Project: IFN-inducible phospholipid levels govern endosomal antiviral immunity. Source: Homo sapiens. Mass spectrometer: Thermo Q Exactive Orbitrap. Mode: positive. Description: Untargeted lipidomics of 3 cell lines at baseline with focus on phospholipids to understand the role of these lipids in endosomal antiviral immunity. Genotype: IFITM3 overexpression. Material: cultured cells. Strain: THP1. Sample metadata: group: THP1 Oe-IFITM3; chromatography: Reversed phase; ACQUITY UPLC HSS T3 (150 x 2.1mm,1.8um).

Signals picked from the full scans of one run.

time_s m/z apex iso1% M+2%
642 565.518 5.8e4 - -
642 602.587 5.7e4 - -
642 704.666 1.3e5 41 -
642 596.561 8.6e4 - -
642 561.524 7.5e4 - -
642 783.571 3.3e4 - -
642 871.695 3.0e4 - -
642 605.513 2.5e4 - -
643 868.678 2.4e5 49 -
643 204.995 6.1e4 - -
643 161.014 2.5e4 - -
643 219.065 2.3e4 - -
643 240.181 2.1e4 - -
644 826.667 2.4e5 - -
644 669.577 2.3e5 51 -
644 823.668 1.2e5 - -
644 850.630 8.8e4 - -
644 633.506 7.6e4 38 -
644 327.289 7.1e4 - -
644 631.527 6.5e4 50 -
644 858.636 6.3e4 53 -
644 988.765 6.1e4 61 -
644 712.644 4.4e4 - -
644 620.561 4.1e4 - -
644 723.510 2.8e4 - -
644 200.096 2.4e4 - -
644 809.586 2.3e4 - -
644 203.113 2.0e4 - -
645 669.543 7.8e4 - -
645 591.534 7.8e4 39 -
645 1474.054 5.7e4 52 -
645 1447.031 5.3e4 82 -
645 540.535 4.8e4 - -
645 698.629 4.5e4 - -
645 141.983 3.9e4 - -
645 705.613 3.6e4 - -
645 383.316 3.1e4 - -
645 181.028 2.6e4 - -
645 767.537 2.4e4 - -
645 210.204 2.2e4 - -
645 652.587 1.7e5 - -
645 788.651 9.8e4 54 -
645 634.613 8.8e4 56 -
645 1164.833 4.8e4 87 -
645 918.693 4.7e4 61 -
645 206.992 3.3e4 - -
645 567.535 3.3e4 - -
645 897.714 3.1e4 - -
645 616.602 3.0e4 - -
645 1457.027 2.8e4 - -
645 134.100 2.3e4 - -
645 141.091 2.2e4 - -
647 608.597 4.5e4 - -
647 622.576 4.2e4 - -
647 226.023 3.3e4 - -
647 546.955 2.6e4 - -
647 169.164 2.4e4 - -
647 838.714 9.8e4 61 -
647 197.197 3.3e4 - -
647 199.039 2.1e4 - -
648 834.636 2.5e5 48 -
648 632.633 2.1e5 51 -
648 650.644 1.7e5 51 -
648 264.268 1.7e5 - -
648 698.255 1.3e5 52 41
648 860.652 9.5e4 52 -
648 690.602 9.3e4 40 -
648 183.182 4.1e4 - -
648 648.592 2.5e4 - -
648 179.048 2.4e4 - -
648 220.028 2.1e4 - -
649 654.566 2.7e5 46 -
649 894.693 1.2e5 - -
649 892.678 1.0e5 59 -
649 679.431 9.8e4 - -
649 827.669 9.1e4 - -
649 692.659 5.3e4 57 -
649 695.593 5.2e4 - -
649 223.005 4.0e4 - -
649 270.315 3.3e4 - -
649 714.624 3.1e4 - -
649 610.577 2.3e4 - -
649 301.285 2.3e4 - -
650 642.566 3.5e4 - -
650 674.556 2.7e4 - -
650 579.534 3.6e5 36 -
650 810.636 2.0e5 55 -
650 680.582 1.9e5 43 -
650 619.527 1.7e5 47 -
650 684.650 7.7e4 48 -
650 655.600 4.0e4 - -
650 401.341 3.2e4 - -
651 555.535 3.8e5 38 -
651 313.273 3.6e5 20 -
651 802.631 2.8e5 49 17
651 537.524 2.4e5 38 -
651 623.560 2.0e5 43 -
651 681.614 1.7e5 40 -
651 828.646 1.5e5 48 -
651 852.683 1.1e5 - -
651 661.516 1.0e5 45 -
651 1003.785 4.8e4 - -
651 558.488 4.6e4 - -
651 857.681 2.5e4 - -
651 522.597 2.2e4 - -
652 841.715 2.9e5 58 21
652 672.592 1.4e5 50 -
652 369.337 9.4e4 - -
652 735.733 5.5e4 49 -
652 387.289 5.3e4 - -
652 749.749 5.3e4 70 -
652 697.596 4.9e4 - -
652 367.320 4.8e4 - -
652 671.558 4.7e4 - -
652 686.585 3.4e4 - -
652 578.521 3.3e4 - -
652 125.000 3.2e4 - -
652 932.639 3.1e4 - -
652 163.169 2.8e4 - -
652 654.638 2.6e4 - -
652 203.922 2.6e4 - -
653 128.126 3.5e5 - -
653 563.540 3.4e5 41 8
653 680.666 3.2e5 46 -
653 853.653 1.0e5 67 27
653 644.594 1.0e5 43 -
653 852.646 7.4e4 - -
653 631.566 7.2e4 55 -
653 141.133 6.0e4 - -
653 572.562 3.3e4 - -
653 878.661 3.1e4 - -
653 668.618 4.3e5 50 47
653 873.753 2.0e5 54 15
653 826.712 1.6e5 - -
653 674.607 1.4e5 41 -
653 853.687 5.6e4 - -
653 808.701 3.6e4 - -
653 723.733 3.5e4 - -
653 815.802 3.1e4 - -
653 544.494 2.9e4 - -
653 848.691 2.9e4 - -
653 169.164 2.9e4 - -
653 935.614 2.8e4 - -
653 824.613 2.4e4 - -
653 208.991 2.3e4 - -
655 598.577 1.7e5 41 -
655 628.587 7.6e4 35 -
655 638.608 7.4e4 50 -
655 589.555 6.7e4 48 -
655 692.619 5.4e4 48 -
655 674.644 3.9e4 - -
655 815.764 3.8e4 62 -
655 856.634 2.8e4 - -
655 908.595 2.4e4 - -
655 872.708 2.0e5 52 15
655 607.565 1.7e5 - -
655 922.659 5.7e4 51 -
655 895.697 5.5e4 - -
655 879.703 5.4e4 - -
655 337.274 5.1e4 - -
655 283.263 2.5e4 - -
655 169.177 2.5e4 - -
655 445.233 2.2e4 - -
656 624.592 1.1e5 44 -
656 829.686 1.0e5 - -
656 663.571 4.3e4 68 -
656 861.733 3.9e4 - -
656 668.582 3.8e4 - -
656 904.714 3.0e4 65 -
656 593.551 2.8e4 - -
656 242.036 2.7e4 - -
656 858.719 2.0e4 - -
656 183.177 1.9e4 - -
657 698.609 3.1e5 42 11
657 184.189 3.0e5 - -
657 697.610 2.7e5 - -
657 772.273 1.4e5 - -
657 624.629 1.0e5 - -
657 774.272 9.1e4 - -
657 654.603 8.2e4 54 -
657 439.378 7.1e4 - -
657 664.624 6.6e4 57 -
657 662.540 5.1e4 - -
657 201.160 4.8e4 - -
657 218.943 4.7e4 - -
657 726.660 4.7e4 53 -
657 295.227 4.1e4 - -
657 237.041 4.0e4 - -
657 382.949 2.5e4 - -
657 155.100 2.4e4 - -
657 243.032 2.4e4 - -
658 871.697 2.2e5 - -
658 819.717 8.7e4 - -
658 668.655 8.3e4 48 -
658 569.550 4.9e4 - -
658 551.540 2.9e4 - -
658 235.233 2.8e4 - -
658 249.248 2.4e4 - -
658 141.092 2.2e4 - -
658 274.274 2.1e4 - -
